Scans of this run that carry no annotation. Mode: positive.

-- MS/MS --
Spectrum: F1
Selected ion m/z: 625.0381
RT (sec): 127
622.0286|1.000  623.0320|0.173  540.0060|0.108  477.9897|0.038  558.0170|0.035  393.9719|0.024
475.9930|0.020

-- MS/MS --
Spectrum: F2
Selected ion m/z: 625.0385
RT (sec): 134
622.0287|1.000  623.0312|0.178  540.0057|0.107  477.9892|0.040  558.0160|0.038  393.9701|0.025
475.9944|0.023

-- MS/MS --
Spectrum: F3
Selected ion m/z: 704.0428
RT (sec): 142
644.0140|1.000  645.0126|0.166  602.0292|0.054  232.9831|0.053

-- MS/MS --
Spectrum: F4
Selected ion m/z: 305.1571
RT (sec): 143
305.1566|1.000  163.0055|0.166  199.0260|0.162  181.0191|0.080  147.9814|0.064  244.9764|0.050

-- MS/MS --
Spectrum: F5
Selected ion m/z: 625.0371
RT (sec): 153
622.0287|1.000  623.0312|0.173  540.0063|0.112  477.9892|0.043  558.0166|0.036  475.9944|0.027
393.9707|0.024  455.9882|0.022

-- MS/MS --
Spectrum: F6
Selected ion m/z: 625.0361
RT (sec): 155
622.0287|1.000  623.0316|0.172  540.0068|0.104  477.9887|0.044  558.0170|0.033  393.9704|0.024
475.9939|0.023

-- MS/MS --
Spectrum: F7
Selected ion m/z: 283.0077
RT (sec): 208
223.9702|1.000  225.9674|0.984  117.0570|0.650  143.0729|0.582  145.0502|0.353  158.0848|0.284
169.0525|0.211  144.0760|0.155  265.9835|0.153  187.0636|0.136  118.0615|0.112  131.0730|0.105
130.0632|0.100  211.9914|0.093  224.9733|0.093  267.9780|0.079  239.0016|0.073  222.9807|0.073
144.0431|0.063  211.9524|0.058  142.0635|0.058  195.9731|0.056  162.9901|0.048  209.9872|0.048
170.0585|0.047  197.9727|0.043  237.0059|0.040  221.9684|0.040

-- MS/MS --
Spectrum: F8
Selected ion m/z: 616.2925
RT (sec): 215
540.0057|1.000  558.0190|0.608  477.9894|0.450  475.9921|0.277  393.9700|0.271  455.9863|0.226
415.9755|0.166  413.9728|0.144  331.9587|0.107  351.9581|0.103  267.9428|0.089  353.9562|0.087
349.9640|0.085  457.9784|0.082  285.9524|0.081  608.3351|0.075  329.9667|0.072  309.9525|0.067
373.9677|0.067  333.9485|0.059  274.0991|0.057  391.9706|0.056  125.9902|0.054  311.9516|0.053
290.9320|0.053  395.9619|0.050  248.9779|0.050  289.9426|0.049

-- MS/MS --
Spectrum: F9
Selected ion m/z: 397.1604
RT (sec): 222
397.1602|1.000  361.1861|0.051  115.9591|0.029

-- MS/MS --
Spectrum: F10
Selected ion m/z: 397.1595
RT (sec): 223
397.1604|1.000  361.1866|0.072  234.1489|0.044

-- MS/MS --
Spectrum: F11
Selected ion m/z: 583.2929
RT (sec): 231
583.2922|1.000  525.2899|0.138  558.0142|0.056  405.2210|0.045

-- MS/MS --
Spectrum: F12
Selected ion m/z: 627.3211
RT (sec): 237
624.0328|1.000  627.3177|0.585  625.0364|0.304  542.0085|0.149  477.9893|0.041  395.9737|0.038
480.0020|0.038  560.0181|0.038  269.9429|0.032  624.3223|0.029  569.3146|0.027

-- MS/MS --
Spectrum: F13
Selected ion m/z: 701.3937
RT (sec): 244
701.3919|1.000  644.0098|0.461

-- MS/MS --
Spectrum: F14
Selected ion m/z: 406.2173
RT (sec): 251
406.2170|1.000  246.1869|0.187  115.0777|0.122  218.1911|0.116  218.0965|0.102  233.0725|0.101
89.0599|0.098  264.2010|0.094

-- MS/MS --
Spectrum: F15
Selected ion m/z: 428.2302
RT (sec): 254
428.2300|1.000  425.7200|0.076  235.1349|0.065  89.0589|0.061  426.2493|0.058  281.1313|0.056
426.2221|0.049

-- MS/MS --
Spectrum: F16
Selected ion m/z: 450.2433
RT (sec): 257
450.2433|1.000  447.2338|0.103  436.2683|0.046  133.0872|0.040  233.0695|0.035  425.2195|0.033
448.2469|0.032  447.7392|0.030  429.1597|0.025  272.1989|0.024  251.0766|0.024  425.7328|0.023

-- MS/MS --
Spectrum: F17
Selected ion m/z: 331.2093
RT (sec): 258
331.2090|1.000  255.1119|0.240  240.0878|0.051  227.1174|0.044  329.1905|0.042  256.1181|0.030
283.1049|0.022  213.1044|0.022  227.0818|0.019  210.0931|0.019  197.0794|0.018  228.0918|0.016
245.0516|0.015  268.0865|0.014

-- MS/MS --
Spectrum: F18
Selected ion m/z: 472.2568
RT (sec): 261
472.2567|1.000  469.2478|0.135  133.0853|0.043  189.0450|0.034  469.7459|0.031

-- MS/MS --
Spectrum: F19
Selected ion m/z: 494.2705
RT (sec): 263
494.2678|1.000  491.1611|0.133  491.7603|0.059  491.2605|0.057  492.2906|0.049  492.1647|0.029
332.2224|0.028  464.2688|0.025  133.0887|0.024  144.0772|0.024  300.1938|0.017  478.2688|0.017
333.2288|0.017  87.0425|0.015

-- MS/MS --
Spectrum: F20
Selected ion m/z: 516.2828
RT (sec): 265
516.2820|1.000  513.7713|0.037  513.2829|0.033  166.0940|0.016  221.1414|0.014  514.2563|0.013

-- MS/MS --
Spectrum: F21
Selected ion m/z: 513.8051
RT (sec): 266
511.3049|1.000  304.9505|0.757  348.2191|0.743  347.2360|0.654  512.2684|0.581  177.1107|0.574

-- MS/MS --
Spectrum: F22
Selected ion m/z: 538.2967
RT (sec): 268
538.2957|1.000  535.2856|0.042  535.7853|0.031  133.0875|0.029  536.2849|0.023  343.0786|0.014
177.1123|0.014  144.0778|0.013

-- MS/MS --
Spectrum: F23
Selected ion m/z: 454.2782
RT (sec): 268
454.2794|1.000  290.2129|0.521  436.2723|0.161  308.2264|0.119  291.2123|0.102  272.2009|0.073
262.2220|0.065  292.2191|0.035

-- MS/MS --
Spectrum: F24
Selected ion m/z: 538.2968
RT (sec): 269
538.2945|1.000  177.1114|0.039  535.2890|0.038  535.7902|0.036  271.2047|0.035  89.0585|0.031
325.0744|0.030  253.1958|0.029

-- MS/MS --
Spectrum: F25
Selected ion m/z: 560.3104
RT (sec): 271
560.3093|1.000  387.2181|0.076  557.2966|0.057  557.7817|0.027  199.0213|0.023  558.3041|0.020

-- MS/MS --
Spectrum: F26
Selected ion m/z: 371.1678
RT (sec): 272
371.1655|1.000  229.9258|0.073  153.1281|0.054  276.9945|0.052

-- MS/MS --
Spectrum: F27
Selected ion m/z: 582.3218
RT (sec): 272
582.3218|1.000  579.3122|0.040  558.0137|0.028  89.0606|0.026  144.0782|0.020  580.2992|0.018
177.1125|0.018  338.1029|0.016

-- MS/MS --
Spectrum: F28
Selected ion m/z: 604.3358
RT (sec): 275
604.3350|1.000  299.1375|0.054

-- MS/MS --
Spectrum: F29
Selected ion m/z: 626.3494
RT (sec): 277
623.0314|1.000  624.0333|0.266  626.3471|0.133  541.0068|0.112  559.0188|0.040  622.0261|0.040
478.9927|0.036  542.0131|0.027  540.0090|0.026  477.9910|0.024  456.9920|0.023  415.9746|0.022
393.9697|0.021  331.9574|0.021

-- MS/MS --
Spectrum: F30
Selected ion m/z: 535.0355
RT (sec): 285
302.9904|1.000  348.9766|0.657  188.0735|0.368  301.9795|0.240  303.9906|0.165  293.9574|0.133
319.9891|0.129  349.9796|0.120  535.0383|0.109  347.9678|0.098  311.9753|0.082  144.0876|0.081
260.9784|0.066  300.9960|0.065  294.9623|0.062  259.9688|0.057  366.9858|0.053  201.9607|0.052
182.9442|0.050  80.9497|0.050  136.9212|0.050

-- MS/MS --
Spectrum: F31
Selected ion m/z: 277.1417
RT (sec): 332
201.0462|1.000  219.0570|0.385  173.0520|0.105  202.0493|0.081  220.0617|0.033  277.1424|0.028

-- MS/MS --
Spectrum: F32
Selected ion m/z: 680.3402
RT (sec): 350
502.2921|1.000  504.3082|0.647  678.3242|0.358  680.3403|0.330  503.2940|0.302  505.3111|0.231
506.3121|0.089  677.4077|0.045

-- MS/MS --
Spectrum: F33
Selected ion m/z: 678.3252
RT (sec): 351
502.2925|1.000  503.2954|0.384  678.3246|0.359  504.3055|0.280  505.3100|0.041  309.2590|0.039
518.2577|0.026  141.0902|0.026

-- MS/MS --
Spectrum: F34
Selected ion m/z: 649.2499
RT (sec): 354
299.1400|1.000  300.1427|0.176  649.2527|0.121  429.1604|0.090  326.1248|0.078  428.1646|0.075
174.0893|0.052  301.1233|0.049  647.3750|0.049

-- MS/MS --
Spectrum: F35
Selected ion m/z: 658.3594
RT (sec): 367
448.3225|1.000  464.3157|0.960  337.2540|0.604  339.2700|0.430  355.2655|0.359  465.3190|0.315
449.3245|0.260  110.0597|0.234  446.3072|0.193  466.3298|0.187  356.2638|0.158  340.2703|0.119
321.2560|0.113  482.3332|0.107  319.2448|0.073  338.2522|0.072  161.1303|0.064  297.2213|0.060
257.1913|0.058  192.1017|0.057  484.3440|0.057  447.3129|0.055  215.1800|0.053  485.3118|0.052
357.2833|0.051  213.1702|0.047  338.2161|0.047  450.3340|0.044

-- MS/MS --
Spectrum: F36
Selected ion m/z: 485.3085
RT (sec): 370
485.3067|1.000  483.2933|0.136  482.2773|0.026  109.1012|0.023

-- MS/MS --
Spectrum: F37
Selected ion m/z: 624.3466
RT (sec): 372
622.0291|1.000  255.2109|0.202  540.0066|0.109  273.2216|0.047  477.9900|0.047  256.2137|0.040
558.0154|0.036  449.2546|0.028  455.9875|0.027  393.9719|0.026  475.9947|0.026

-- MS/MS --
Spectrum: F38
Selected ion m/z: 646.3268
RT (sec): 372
469.2922|1.000  470.2956|0.294  646.3267|0.151  451.2833|0.147  471.2978|0.061  511.3079|0.055
452.2873|0.033  199.0216|0.022  179.0699|0.021

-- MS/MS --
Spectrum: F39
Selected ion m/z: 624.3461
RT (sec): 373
622.0286|1.000  255.2107|0.129  540.0058|0.117  477.9889|0.044  558.0157|0.035  273.2209|0.029
475.9936|0.028  393.9712|0.026  256.2143|0.024  455.9868|0.021

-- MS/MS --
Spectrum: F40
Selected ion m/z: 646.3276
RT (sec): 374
469.2928|1.000  470.2969|0.321  451.2832|0.152  646.3268|0.132  511.3030|0.063  471.2961|0.052
179.0671|0.047  644.0062|0.032  452.2824|0.030  217.0275|0.021

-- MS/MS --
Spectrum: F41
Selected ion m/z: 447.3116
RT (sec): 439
255.2110|1.000  273.2231|0.645  256.2128|0.190  161.1321|0.146  159.1157|0.123  274.2253|0.116
147.1188|0.071  411.2938|0.052  173.1357|0.049  329.2038|0.046  107.0855|0.045  213.1642|0.045
121.1018|0.041  127.0387|0.040  174.1344|0.037  131.0876|0.036  445.2583|0.035  401.1616|0.035
133.1026|0.032  108.0866|0.031  416.3534|0.031  149.1329|0.031

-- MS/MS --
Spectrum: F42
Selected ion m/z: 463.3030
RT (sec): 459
463.3025|1.000  165.0929|0.212  95.0845|0.060  461.2795|0.058  145.1039|0.055  149.0963|0.054
345.2380|0.053  166.0939|0.046  153.0526|0.040

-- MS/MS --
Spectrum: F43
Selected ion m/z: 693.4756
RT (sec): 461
693.4765|1.000  344.2238|0.031  343.2206|0.028  691.4052|0.027

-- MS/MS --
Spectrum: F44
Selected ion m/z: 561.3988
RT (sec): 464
561.3966|1.000

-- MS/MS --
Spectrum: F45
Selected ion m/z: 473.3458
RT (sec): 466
473.3460|1.000  140.0369|0.141  355.2158|0.029

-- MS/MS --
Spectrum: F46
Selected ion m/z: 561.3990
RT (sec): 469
561.3948|1.000  559.4011|0.080  282.2779|0.055

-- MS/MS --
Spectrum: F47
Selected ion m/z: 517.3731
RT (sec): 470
517.3722|1.000  343.2216|0.104  123.0421|0.043  369.2798|0.037  80.9477|0.028  317.2061|0.028

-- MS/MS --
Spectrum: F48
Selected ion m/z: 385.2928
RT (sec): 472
385.2923|1.000  324.3291|0.104  355.2176|0.056  298.2756|0.054  153.0551|0.051  337.2077|0.042

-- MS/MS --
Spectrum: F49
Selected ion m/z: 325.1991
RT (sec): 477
186.2221|1.000  325.1977|0.610  187.2229|0.112  269.1405|0.085

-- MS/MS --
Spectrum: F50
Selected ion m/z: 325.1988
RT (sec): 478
186.2220|1.000  325.1973|0.392  187.2265|0.233  269.1345|0.181

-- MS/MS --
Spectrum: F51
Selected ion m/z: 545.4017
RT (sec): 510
545.4037|1.000  123.0440|0.034  138.9064|0.031

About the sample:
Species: Homo sapiens
Mass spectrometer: maXis
Preparation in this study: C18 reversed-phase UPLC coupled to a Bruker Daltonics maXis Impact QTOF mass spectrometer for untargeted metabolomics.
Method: C18 RP-UPLC, Bruker maXis Impact
Study: ONR Fecal match - ONR Plasma match
